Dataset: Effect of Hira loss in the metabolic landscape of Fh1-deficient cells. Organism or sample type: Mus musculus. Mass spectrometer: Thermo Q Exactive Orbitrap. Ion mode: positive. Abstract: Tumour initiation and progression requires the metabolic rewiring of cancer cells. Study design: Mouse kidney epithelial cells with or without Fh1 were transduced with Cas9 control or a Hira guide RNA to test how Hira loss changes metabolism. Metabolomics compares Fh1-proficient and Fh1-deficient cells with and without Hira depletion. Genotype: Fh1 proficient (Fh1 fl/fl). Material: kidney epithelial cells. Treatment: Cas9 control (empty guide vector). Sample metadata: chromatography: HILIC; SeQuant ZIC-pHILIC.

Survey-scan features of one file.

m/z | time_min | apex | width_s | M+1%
710.219 | 15.04 | 3.6e5 | 22 | -
223.096 | 15.04 | 2.5e5 | 62 | -
124.087 | 15.06 | 2.7e6 | 21 | -
130.097 | 15.06 | 1.4e6 | 15 | -
158.092 | 15.06 | 1.1e6 | 15 | -
197.101 | 15.06 | 4.7e5 | 13 | -
368.196 | 15.06 | 4.4e5 | 10 | -
295.077 | 15.06 | 2.7e5 | 12 | -
221.138 | 15.06 | 2.7e5 | 7 | -
175.113 | 15.08 | 1.3e6 | 13 | -
116.071 | 15.08 | 1.0e6 | 27 | -
828.254 | 15.10 | 3.3e5 | 10 | -
252.163 | 15.11 | 9.8e5 | 14 | 32
127.098 | 15.11 | 5.7e5 | 22 | -
709.789 | 15.11 | 4.1e5 | 13 | -
618.448 | 15.11 | 3.4e5 | 18 | -
831.027 | 15.11 | 2.9e5 | 9 | 94
706.797 | 15.11 | 2.5e5 | 6 | -
388.253 | 15.11 | 2.4e5 | 44 | -
144.065 | 15.13 | 5.5e5 | 224 | -
183.078 | 15.15 | 3.0e5 | 18 | -
830.945 | 15.15 | 2.6e5 | 11 | -
180.159 | 15.15 | 2.6e5 | 33 | -
277.199 | 15.15 | 2.5e5 | 15 | -
88.076 | 15.17 | 2.1e6 | 13 | -
143.081 | 15.17 | 2.0e6 | 40 | -
74.097 | 15.17 | 1.7e6 | 60 | -
400.222 | 15.17 | 3.1e5 | 13 | -
189.134 | 15.19 | 2.5e6 | 13 | 9
618.323 | 15.19 | 6.1e5 | 12 | -
243.137 | 15.19 | 3.7e5 | 47 | -
102.091 | 15.19 | 3.4e5 | 105 | -
239.139 | 15.23 | 1.4e6 | 324 | -
395.161 | 15.23 | 2.8e5 | 15 | -
710.362 | 15.23 | 2.7e5 | 13 | -
519.178 | 15.27 | 2.3e5 | 18 | -
257.152 | 15.29 | 6.2e5 | 9 | -
212.117 | 15.29 | 2.8e5 | 16 | -
262.050 | 15.31 | 4.0e5 | 33 | -
621.568 | 15.33 | 3.9e5 | 12 | -
